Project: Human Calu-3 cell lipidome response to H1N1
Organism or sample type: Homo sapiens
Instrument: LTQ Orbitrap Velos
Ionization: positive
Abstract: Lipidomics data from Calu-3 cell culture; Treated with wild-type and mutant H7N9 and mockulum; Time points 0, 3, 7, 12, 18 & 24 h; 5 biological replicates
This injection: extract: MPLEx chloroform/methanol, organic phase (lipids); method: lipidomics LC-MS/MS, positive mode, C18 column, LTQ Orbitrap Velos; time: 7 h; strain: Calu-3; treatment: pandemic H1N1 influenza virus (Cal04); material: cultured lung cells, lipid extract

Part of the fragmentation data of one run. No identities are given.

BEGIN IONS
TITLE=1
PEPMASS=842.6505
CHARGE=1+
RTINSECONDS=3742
183.9943 999
783.6455 289
787.4427 237
389.2072 134
695.6313 133
719.6992 125
503.1723 113
752.9686 80
811.2870 78
604.7262 53
818.2179 48
512.7174 47
186.9368 46
395.1342 41
END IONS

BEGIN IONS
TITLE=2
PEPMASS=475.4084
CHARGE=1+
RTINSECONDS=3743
419.3598 999
427.9500 101
329.0057 68
159.1461 65
377.3384 58
349.0364 54
439.2555 27
285.0900 26
219.1100 24
473.1964 21
END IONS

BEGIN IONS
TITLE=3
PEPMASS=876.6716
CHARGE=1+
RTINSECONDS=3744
184.0868 999
493.4217 470
693.7189 451
492.5034 307
464.5092 303
521.8450 294
486.3432 240
847.1202 236
726.6359 195
735.3650 181
801.2249 171
840.1149 153
858.9689 148
849.1332 143
END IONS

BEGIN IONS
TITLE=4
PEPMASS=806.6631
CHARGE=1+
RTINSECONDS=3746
184.0705 999
264.2647 735
387.2844 726
278.2804 634
420.3178 175
322.3429 131
95.0844 103
252.2654 95
296.2903 95
492.3699 86
763.5433 85
266.2811 81
164.0062 81
146.9793 81
END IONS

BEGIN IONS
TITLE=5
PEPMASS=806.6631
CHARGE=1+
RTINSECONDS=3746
626.7245 999
420.3140 712
763.6063 288
644.7191 267
387.2678 251
747.5431 245
788.6813 214
264.3071 210
446.3601 206
278.3064 194
628.7983 116
492.4327 113
448.2908 65
421.0335 61
END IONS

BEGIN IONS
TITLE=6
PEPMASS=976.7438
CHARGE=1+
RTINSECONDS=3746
958.8086 999
634.6576 140
958.0581 119
633.7482 113
652.8309 55
632.7855 36
959.7727 29
916.7057 24
796.6763 23
END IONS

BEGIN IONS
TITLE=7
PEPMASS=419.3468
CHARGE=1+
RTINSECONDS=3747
107.0478 999
149.0214 227
322.3428 141
121.0631 45
279.2253 41
184.0689 33
143.8190 29
343.0615 28
115.0308 25
END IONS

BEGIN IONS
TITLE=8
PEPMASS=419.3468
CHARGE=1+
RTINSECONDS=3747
167.0883 999
149.1364 826
107.1430 428
121.0473 71
109.0470 52
369.3477 47
271.2988 43
229.2629 41
105.0913 24
END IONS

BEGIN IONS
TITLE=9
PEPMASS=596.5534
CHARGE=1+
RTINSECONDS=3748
578.5786 999
284.2908 395
312.3214 250
266.2800 126
560.5671 64
302.3007 60
109.0996 34
294.3112 32
95.0843 29
418.9081 25
235.2061 20
106.8556 20
414.2579 20
END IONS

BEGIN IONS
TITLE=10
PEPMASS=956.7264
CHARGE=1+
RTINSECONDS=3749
264.2653 999
252.2656 151
282.2756 147
616.6313 71
265.2689 63
632.6260 60
614.6151 36
368.3840 32
END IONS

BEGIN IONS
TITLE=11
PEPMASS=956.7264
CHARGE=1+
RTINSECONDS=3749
614.6749 999
632.6604 986
264.2509 504
616.6841 184
794.7198 109
602.6879 71
368.3861 34
END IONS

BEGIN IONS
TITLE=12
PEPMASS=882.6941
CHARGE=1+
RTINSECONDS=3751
823.6528 999
759.5879 449
488.1866 431
865.5104 429
866.1978 390
474.2787 365
758.9639 337
594.6833 294
489.1150 260
518.2868 204
796.7406 199
504.9382 188
679.9788 180
740.4696 177
END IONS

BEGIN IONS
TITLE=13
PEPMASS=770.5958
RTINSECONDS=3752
184.0708 999
711.5197 832
565.5477 291
770.5936 261
146.9798 189
587.5292 105
END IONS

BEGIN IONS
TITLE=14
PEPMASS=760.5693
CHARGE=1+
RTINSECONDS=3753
184.0627 999
614.6384 87
636.5637 86
507.4310 83
473.4587 45
670.7767 38
367.1094 27
742.9785 24
743.8130 23
325.1049 22
END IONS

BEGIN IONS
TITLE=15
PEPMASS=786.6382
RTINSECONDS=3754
663.6508 999
662.7351 975
767.6251 558
731.3317 518
489.3697 492
503.4659 308
462.3001 225
540.9034 100
END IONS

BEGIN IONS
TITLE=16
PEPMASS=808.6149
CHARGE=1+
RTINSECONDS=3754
184.0708 999
417.3307 937
146.9798 283
392.2876 158
363.2850 118
95.0845 107
294.3123 102
625.5048 92
419.3476 87
391.3152 77
121.0998 71
749.5409 71
109.0997 63
135.1152 50
END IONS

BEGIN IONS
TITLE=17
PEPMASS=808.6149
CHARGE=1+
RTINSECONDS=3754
392.2911 999
749.6516 677
628.6240 406
417.3428 342
790.6887 238
446.3216 179
646.7021 175
625.5773 114
627.5979 107
264.3284 83
421.4286 82
667.7288 81
422.3487 65
391.4600 63
END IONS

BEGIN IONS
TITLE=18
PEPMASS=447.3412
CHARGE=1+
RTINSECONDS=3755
149.0215 999
349.3608 200
197.8835 26
337.7661 25
END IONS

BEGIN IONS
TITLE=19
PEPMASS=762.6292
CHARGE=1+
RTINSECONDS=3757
184.0696 999
639.5311 70
510.3881 62
617.7457 61
616.8589 53
185.0361 48
438.1279 42
580.5493 40
448.4637 40
508.4478 39
664.6444 35
737.2968 35
741.1608 33
638.6080 27
END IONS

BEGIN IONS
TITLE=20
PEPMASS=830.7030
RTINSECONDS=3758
787.6647 999
184.0136 641
668.7906 561
645.6597 360
689.7972 329
788.4755 287
414.3629 263
812.7653 162
707.5461 159
647.7358 121
415.3114 110
536.9902 104
579.4987 100
520.6301 97
END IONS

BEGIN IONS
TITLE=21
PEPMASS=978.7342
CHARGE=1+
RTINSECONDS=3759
796.7948 999
725.6292 768
960.8784 654
918.6548 335
697.7124 232
915.6956 216
294.2403 146
374.2163 145
546.6521 140
547.4429 137
946.6224 126
901.8186 119
855.9232 105
722.5125 92
END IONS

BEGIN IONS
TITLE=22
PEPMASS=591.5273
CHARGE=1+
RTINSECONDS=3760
591.5263 999
95.0845 855
109.1000 626
97.1001 403
123.1155 312
121.0998 244
135.1152 241
385.2244 186
279.2649 180
111.1156 165
137.1308 125
239.2337 121
149.1306 120
441.2863 103
END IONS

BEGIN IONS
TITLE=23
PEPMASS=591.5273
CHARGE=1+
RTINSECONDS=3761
279.3239 999
309.0283 946
280.2615 921
239.1863 697
251.3020 468
261.0703 421
386.2408 255
238.2821 249
211.0593 230
518.7134 227
262.2914 217
535.3484 208
134.8690 193
313.2096 184
END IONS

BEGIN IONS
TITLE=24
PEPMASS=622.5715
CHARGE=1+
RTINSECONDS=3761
604.5947 999
284.2910 238
256.2602 140
266.2813 127
238.2498 71
586.5847 65
302.3015 53
265.2685 41
264.2650 34
274.2708 30
95.0844 28
109.0999 27
338.3372 21
END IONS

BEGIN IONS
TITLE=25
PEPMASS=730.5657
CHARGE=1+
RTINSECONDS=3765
339.2850 999
367.3160 279
184.0709 179
392.2874 159
294.3118 83
364.2568 45
95.0844 45
135.1151 43
121.0997 35
265.2493 32
97.1001 29
109.0999 29
149.1305 24
247.2383 22
END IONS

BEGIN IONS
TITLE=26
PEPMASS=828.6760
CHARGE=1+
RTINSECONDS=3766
184.0230 999
687.6770 455
185.0845 203
769.6744 110
810.8188 108
785.7300 99
186.0363 95
685.7920 72
686.7434 50
643.8186 38
705.6281 29
768.6576 27
645.8588 26
688.3638 25
END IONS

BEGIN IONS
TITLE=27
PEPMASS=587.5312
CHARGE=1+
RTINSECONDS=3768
587.5336 999
97.1001 843
95.0844 475
111.1156 468
109.0999 375
123.1154 251
121.0996 168
531.5057 142
137.1307 140
151.1460 116
529.4897 111
135.1151 106
125.1309 105
149.1304 104
END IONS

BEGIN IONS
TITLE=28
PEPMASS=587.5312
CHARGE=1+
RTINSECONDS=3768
569.5486 999
475.5195 535
386.4711 527
505.7271 487
570.6801 413
433.7650 379
378.4233 334
205.1891 318
525.4009 316
532.5514 310
457.5011 304
513.6516 303
321.2695 301
510.3696 298
END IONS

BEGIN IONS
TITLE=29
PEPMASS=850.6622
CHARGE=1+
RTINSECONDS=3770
184.0554 999
709.6902 778
791.7832 133
790.9952 68
667.7230 26
564.4873 21
END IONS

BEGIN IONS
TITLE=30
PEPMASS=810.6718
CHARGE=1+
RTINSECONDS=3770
264.2651 999
252.2654 200
630.6100 140
184.0709 123
282.2754 88
632.6254 61
648.6198 35
618.6102 33
384.3786 33
366.3686 23
END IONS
